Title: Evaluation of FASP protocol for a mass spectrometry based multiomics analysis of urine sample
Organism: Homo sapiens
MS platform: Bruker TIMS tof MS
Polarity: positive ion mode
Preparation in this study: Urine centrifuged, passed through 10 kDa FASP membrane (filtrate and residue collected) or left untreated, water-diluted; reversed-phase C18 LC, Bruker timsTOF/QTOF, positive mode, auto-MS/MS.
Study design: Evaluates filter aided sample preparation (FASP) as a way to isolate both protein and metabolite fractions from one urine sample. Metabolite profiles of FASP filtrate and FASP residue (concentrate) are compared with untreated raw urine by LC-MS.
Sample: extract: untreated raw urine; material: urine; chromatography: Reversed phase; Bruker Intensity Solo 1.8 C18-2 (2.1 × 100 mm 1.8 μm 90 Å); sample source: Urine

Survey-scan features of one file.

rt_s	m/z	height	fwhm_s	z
64	200.037	2.0e3	9	-
64	207.011	2.7e3	9	-
64	184.034	2.1e3	6	-
64	143.039	1.8e3	9	-
65	191.029	5.5e3	6	-
65	230.027	4.4e3	7	1
65	208.045	2.0e3	6	-
65	221.039	7.1e3	8	-
65	170.090	3.8e3	8	-
65	216.011	3.6e3	13	-
65	214.053	3.6e3	10	-
65	194.993	2.5e3	9	-
65	205.021	1.8e3	7	-
66	205.065	3.4e3	6	-
66	156.014	3.1e3	5	-
66	256.999	2.7e3	9	-
66	196.980	2.4e3	7	-
66	176.008	2.3e3	5	-
66	249.033	2.1e3	6	-
66	175.055	2.0e3	6	-
66	175.141	1.8e3	9	-
67	203.050	5.6e3	9	1
67	381.073	5.2e3	6	-
67	260.049	2.2e3	5	-
67	59.072	2.6e3	6	-
67	316.107	2.5e3	3	-
67	263.070	2.3e3	5	-
68	188.173	3.6e3	5	-
68	219.044	2.0e3	9	-
68	76.075	9.1e3	8	-
68	58.064	7.1e3	7	-
68	241.026	3.1e3	8	-
68	60.080	3.0e3	6	-
70	196.001	1.8e3	7	-
70	262.136	1.7e3	15	-
70	86.070	3.3e3	6	-
70	291.125	2.6e3	10	-
71	307.061	7.1e3	6	-
71	271.975	4.9e3	7	-
71	399.139	3.8e3	5	-
71	137.068	3.2e3	4	-
71	309.058	3.0e3	6	-
71	290.141	2.7e3	9	-
71	325.032	1.8e3	6	-
71	194.004	4.2e3	6	-
71	323.035	4.1e3	6	-
72	385.029	1.8e3	7	-
72	209.977	4.4e3	8	-
72	129.064	1.8e3	9	-
73	369.057	5.9e3	7	-
73	256.002	4.8e3	5	-
74	94.064	1.9e3	8	-
75	259.136	2.9e3	12	-
75	158.126	2.0e3	9	-
75	225.128	5.0e3	7	1
75	357.244	2.0e3	6	-
75	273.090	1.9e3	7	-
76	316.204	2.3e3	6	-
77	251.108	8.0e3	7	1
77	241.102	3.6e3	6	-
77	267.081	3.5e3	7	-
77	302.130	3.0e3	11	-
78	417.192	4.9e3	10	-
78	247.136	4.6e3	10	-
78	219.167	3.9e3	8	-
78	172.105	2.5e3	7	-
78	145.103	2.3e3	8	-
78	268.086	2.1e3	11	-
79	264.115	3.8e3	15	-
79	366.103	2.7e3	12	1
79	257.071	4.1e3	11	1
79	342.136	2.0e3	11	-
79	348.064	1.9e3	17	-
80	332.090	4.6e3	22	1
80	295.098	3.5e3	14	1
80	61.039	8.4e3	28	-
80	381.073	7.0e3	12	-
80	272.072	1.9e3	8	-
80	335.130	1.9e3	6	-
80	158.910	1.8e3	16	-
81	243.094	7.5e3	12	-
81	244.075	3.4e3	17	-
81	351.063	3.3e3	11	1
81	187.055	3.1e3	12	-
81	215.050	2.6e3	14	-
82	335.090	8.0e3	15	1
82	171.074	4.0e3	12	1
82	379.079	3.5e3	13	-
82	260.016	1.8e3	11	-
82	189.120	4.8e3	8	-
82	198.084	4.1e3	10	1
82	283.086	2.4e3	11	-
83	656.191	2.7e3	17	1
83	247.089	2.9e3	18	-
84	330.054	3.2e3	13	-
84	360.144	2.1e3	14	-
84	110.069	1.8e3	10	-
84	314.080	7.3e3	18	-
84	292.099	5.1e3	32	1
84	263.083	4.8e3	17	-
84	261.104	3.3e3	9	-
84	163.057	3.2e3	18	-
84	310.109	2.6e3	15	-
84	284.081	2.6e3	14	-
84	185.039	2.0e3	10	-
84	206.099	1.9e3	13	-
84	285.065	1.9e3	11	-
84	319.120	1.8e3	10	-
85	453.118	7.6e3	14	1
85	246.104	7.1e3	10	-
85	204.084	3.0e3	20	-
85	420.105	2.9e3	12	-
85	205.079	2.8e3	18	-
85	342.172	2.1e3	8	-
85	286.068	1.8e3	5	-
86	589.139	5.1e3	14	-
86	267.070	2.3e3	8	-
86	409.078	2.3e3	12	1
86	713.191	1.8e3	11	1
86	238.034	3.3e3	18	-
86	384.144	2.0e3	21	-
87	251.097	6.6e3	10	-
87	349.063	3.0e3	11	-
87	110.058	2.0e3	15	-
87	236.994	2.0e3	8	-
87	231.120	1.9e3	8	-
87	176.100	5.7e3	8	-
87	197.050	4.9e3	10	-
87	281.070	2.0e3	6	-
88	697.217	5.8e3	15	1
88	527.150	2.3e3	16	-
88	273.104	1.8e3	9	-
89	262.099	3.9e3	12	-
89	174.085	2.3e3	10	-
89	201.157	2.1e3	8	-
89	398.123	1.9e3	14	-
89	286.088	6.1e3	18	1
89	258.141	4.5e3	8	-
89	249.105	4.1e3	14	1
89	275.091	1.9e3	19	-
89	713.191	1.8e3	11	-
90	132.063	5.0e3	11	-
90	380.113	2.8e3	18	-
90	263.993	2.7e3	15	-
90	676.239	2.4e3	19	1
91	215.013	7.8e3	15	-
91	170.090	6.4e3	10	-
91	81.043	2.9e3	10	-
92	675.235	7.1e3	21	-
92	166.095	5.2e3	9	-
92	267.105	2.9e3	11	1
93	124.085	9.6e3	10	-
93	325.108	4.1e3	23	-
93	161.127	3.6e3	7	-
93	194.089	2.7e3	10	-
93	219.080	2.3e3	11	-
94	248.109	7.8e3	12	-
95	143.116	6.4e3	8	-
95	341.096	5.2e3	10	1
95	56.049	4.5e3	28	-
95	320.104	4.0e3	15	-
95	98.095	3.4e3	16	-
95	318.125	2.8e3	10	-
95	83.059	2.7e3	7	-
95	224.985	2.3e3	14	-
95	247.126	2.1e3	11	1
95	257.146	2.0e3	8	-
95	231.094	4.1e3	13	-
95	222.094	2.1e3	26	-
96	256.089	7.5e3	10	1
96	300.115	1.8e3	11	-
96	303.114	2.6e3	9	-
96	454.149	2.6e3	26	-
97	301.146	2.5e3	8	-
97	173.090	2.4e3	11	-
98	246.141	2.0e3	11	-
99	277.089	8.2e3	10	-
99	378.109	2.4e3	10	-
100	67.053	1.8e3	17	-
101	181.050	7.5e3	11	1
101	265.081	4.7e3	15	-
101	130.084	3.4e3	15	-
101	258.105	3.0e3	14	1
101	42.033	1.9e3	31	-
101	288.104	1.8e3	7	-
101	272.083	1.8e3	16	-
101	175.141	4.2e3	10	1
101	275.066	2.3e3	12	-
101	244.089	1.8e3	22	-
102	69.032	4.9e3	8	-
103	199.141	1.9e3	10	-
104	126.089	2.8e3	15	-
104	239.136	1.8e3	8	-
104	189.120	6.4e3	12	-
104	286.135	3.1e3	10	1
105	257.109	3.2e3	16	-
105	291.102	2.7e3	10	-
105	157.094	2.3e3	9	-
106	200.100	6.9e3	9	1
106	158.079	6.1e3	7	-
